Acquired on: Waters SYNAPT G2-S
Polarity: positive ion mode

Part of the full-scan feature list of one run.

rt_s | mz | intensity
386 | 1181.521 | 2.8e4
386 | 1036.785 | 2.5e4
386 | 1169.252 | 1.6e4
386 | 1166.554 | 1.5e4
386 | 1036.740 | 1.3e4
386 | 1097.656 | 1.2e4
386 | 1170.387 | 1.2e4
386 | 1100.543 | 1.2e4
386 | 1101.770 | 1.2e4
386 | 1169.074 | 1.1e4
386 | 1100.428 | 1.1e4
386 | 1112.255 | 1.1e4
386 | 1039.449 | 9.8e3
386 | 1166.398 | 9.7e3
386 | 1169.143 | 9.1e3
386 | 1169.327 | 8.8e3
391 | 269.080 | 1.0e4
409 | 1166.374 | 1.3e4
409 | 1170.451 | 1.3e4
419 | 240.232 | 9.1e3
435 | 230.248 | 1.7e4
438 | 346.168 | 3.7e4
454 | 337.104 | 1.1e4
458 | 354.285 | 1.2e4
463 | 304.300 | 1.8e4
463 | 258.279 | 1.1e4
476 | 332.331 | 2.5e4
477 | 520.339 | 5.3e4
480 | 332.331 | 6.7e4
487 | 332.331 | 3.1e5
487 | 365.136 | 8.5e3
488 | 402.358 | 1.9e4
490 | 399.250 | 1.8e4
491 | 496.339 | 9.8e4
491 | 489.209 | 1.2e4
491 | 644.457 | 9.2e3
491 | 505.183 | 8.9e3
492 | 284.331 | 2.8e4
492 | 335.125 | 1.2e4
492 | 351.099 | 9.3e3
493 | 600.430 | 1.0e4
497 | 326.378 | 2.1e4
499 | 522.355 | 1.1e4
500 | 482.360 | 4.3e4
502 | 360.362 | 2.7e4
509 | 360.362 | 9.1e4
511 | 430.388 | 1.3e4
514 | 566.380 | 1.2e4
525 | 512.415 | 9.5e3
526 | 524.370 | 2.3e4
526 | 468.389 | 1.1e4
527 | 363.310 | 9.5e3
530 | 269.100 | 1.0e4
543 | 377.326 | 8.8e3
578 | 550.627 | 4.9e4
580 | 579.425 | 8.4e3
581 | 557.411 | 8.7e3
597 | 413.265 | 2.4e4
597 | 429.239 | 2.2e4
599 | 393.296 | 8.6e3
619 | 659.478 | 1.0e4
620 | 637.465 | 1.3e4
621 | 615.452 | 1.4e4
622 | 593.440 | 1.3e4
623 | 571.426 | 1.2e4
624 | 549.413 | 1.1e4
626 | 527.400 | 1.0e4
640 | 509.322 | 3.4e4
640 | 493.348 | 1.7e4
640 | 327.252 | 8.7e3
677 | 663.452 | 9.3e3
695 | 327.252 | 9.1e3
696 | 537.354 | 7.6e4
696 | 521.380 | 4.0e4
696 | 516.424 | 2.9e4
696 | 355.284 | 1.8e4
723 | 522.596 | 1.1e4
776 | 544.456 | 2.3e4
776 | 355.284 | 9.9e3
777 | 565.385 | 4.6e4
777 | 549.411 | 2.6e4
781 | 792.589 | 2.3e4
782 | 323.058 | 2.9e4
786 | 214.917 | 2.5e4
789 | 1040.289 | 5.2e4
789 | 1039.619 | 2.5e4
789 | 1040.456 | 2.3e4
789 | 1181.895 | 2.0e4
789 | 1050.803 | 1.8e4
789 | 1039.453 | 1.7e4
789 | 1181.773 | 1.5e4
789 | 1039.733 | 1.5e4
789 | 1097.718 | 1.1e4
789 | 1100.541 | 9.6e3
790 | 1101.543 | 5.8e4
790 | 1166.160 | 5.1e4
790 | 1100.655 | 4.4e4
790 | 1101.480 | 3.9e4
790 | 1169.444 | 3.8e4
790 | 1101.601 | 3.7e4
